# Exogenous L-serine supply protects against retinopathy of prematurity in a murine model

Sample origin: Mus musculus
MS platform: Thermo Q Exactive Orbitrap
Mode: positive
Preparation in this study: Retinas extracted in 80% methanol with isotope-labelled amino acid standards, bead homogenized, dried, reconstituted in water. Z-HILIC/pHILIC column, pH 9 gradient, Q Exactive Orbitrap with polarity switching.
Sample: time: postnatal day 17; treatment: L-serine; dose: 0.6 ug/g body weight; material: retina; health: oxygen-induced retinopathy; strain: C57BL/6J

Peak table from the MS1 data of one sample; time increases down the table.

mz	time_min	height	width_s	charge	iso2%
223.0444	2.69	9.4e4	139	-	-
123.9642	2.69	3.9e4	154	-	-
908.5401	2.71	1.5e5	10	1	-
577.5179	2.71	6.4e4	11	1	-
385.2725	2.71	4.9e4	9	-	-
249.0236	2.71	4.3e4	40	-	-
339.2884	2.71	2.5e4	11	-	-
627.5334	2.73	1.5e5	13	1	-
467.1078	2.73	1.4e5	10	-	-
599.5020	2.73	1.3e5	11	1	-
884.5418	2.73	8.9e4	11	1	-
371.3143	2.73	8.6e4	155	-	-
904.5883	2.73	8.4e4	14	1	-
876.5565	2.73	7.5e4	10	1	-
812.5419	2.73	5.9e4	47	1	-
575.0602	2.73	4.4e4	8	-	-
313.2726	2.73	4.3e4	18	-	-
625.5179	2.73	3.8e4	10	-	-
369.3504	2.73	3.6e4	16	-	-
194.1532	2.73	3.5e4	165	-	-
419.3143	2.73	3.4e4	37	-	-
628.1932	2.73	2.6e4	7	-	-
859.5304	2.73	2.5e4	7	1	-
659.5426	2.73	2.4e4	8	-	-
623.5019	2.73	2.2e4	7	-	-
309.0505	2.73	2.2e4	8	-	-
114.0662	2.75	2.6e5	6	-	-
95.0607	2.75	2.5e5	7	-	-
85.0764	2.75	2.5e5	6	-	-
154.0971	2.75	2.4e5	6	-	-
854.5669	2.75	2.3e5	10	1	-
152.0814	2.75	2.2e5	6	-	-
84.0561	2.75	2.0e5	6	-	-
128.0817	2.75	2.0e5	7	-	-
100.0508	2.75	1.9e5	6	-	-
138.0659	2.75	1.8e5	6	-	-
117.0659	2.75	1.8e5	7	-	-
111.0554	2.75	1.8e5	6	-	-
125.0820	2.75	1.8e5	6	-	-
409.1822	2.75	1.7e5	10	1	-
149.0818	2.75	1.6e5	6	-	-
109.0762	2.75	1.4e5	6	-	-
166.0971	2.75	1.4e5	6	-	-
85.0401	2.75	1.4e5	6	-	-
153.0767	2.75	1.3e5	6	-	-
123.0664	2.75	1.3e5	7	-	-
127.0864	2.75	1.2e5	6	-	-
141.0768	2.75	1.0e5	4	-	-
115.0866	2.75	1.0e5	4	-	-
906.5980	2.75	1.0e5	10	1	24
165.1131	2.75	9.2e4	6	-	-
148.0866	2.75	8.3e4	7	-	-
87.0557	2.75	7.9e4	10	-	-
206.1027	2.75	7.7e4	7	-	-
183.0870	2.75	7.6e4	10	-	-
195.0870	2.75	7.6e4	7	-	-
84.0448	2.75	7.5e4	7	-	-
123.0915	2.75	6.7e4	220	-	-
129.0657	2.75	5.3e4	8	-	-
512.4147	2.75	4.9e4	15	-	-
102.0664	2.75	4.8e4	10	-	-
466.1102	2.75	4.5e4	10	-	-
738.1213	2.75	4.3e4	8	-	-
144.9503	2.75	4.2e4	31	-	-
195.1223	2.75	4.2e4	16	-	-
740.1187	2.75	3.9e4	10	-	-
101.0348	2.75	3.7e4	7	-	-
554.1749	2.75	3.7e4	8	-	-
105.0449	2.75	3.3e4	108	-	-
696.0566	2.75	2.6e4	7	-	-
408.3672	2.75	2.4e4	9	-	-
364.3409	2.75	2.4e4	10	-	-
141.1382	2.75	2.3e4	152	-	-
338.3405	2.78	1.9e5	15	1	-
730.5371	2.78	1.8e5	15	1	-
204.0869	2.78	1.6e5	19	-	-
301.2145	2.78	1.5e5	8	-	-
804.5517	2.78	1.4e5	12	1	-
778.5363	2.78	1.2e5	12	1	-
476.1058	2.78	1.2e5	10	1	-
790.5362	2.78	1.1e5	27	1	-
416.2664	2.78	9.6e4	11	-	-
365.1197	2.78	9.2e4	11	-	-
475.0980	2.78	8.9e4	19	-	-
380.3359	2.78	8.6e4	13	-	-
754.5355	2.78	7.1e4	14	1	-
634.5389	2.78	7.0e4	32	1	-
423.0452	2.78	6.7e4	15	-	-
312.0365	2.78	6.6e4	10	-	-
567.3697	2.78	6.0e4	8	-	-
766.5730	2.78	5.1e4	14	-	-
577.0582	2.78	4.7e4	8	-	-
862.6289	2.78	4.5e4	17	1	-
267.0156	2.78	4.2e4	12	-	-
548.3449	2.78	4.0e4	14	-	-
420.3305	2.78	3.7e4	129	-	-
812.5203	2.78	3.6e4	8	-	-
154.1221	2.78	3.4e4	170	-	-
860.6115	2.78	2.9e4	11	-	-
902.5721	2.78	2.8e4	11	-	-
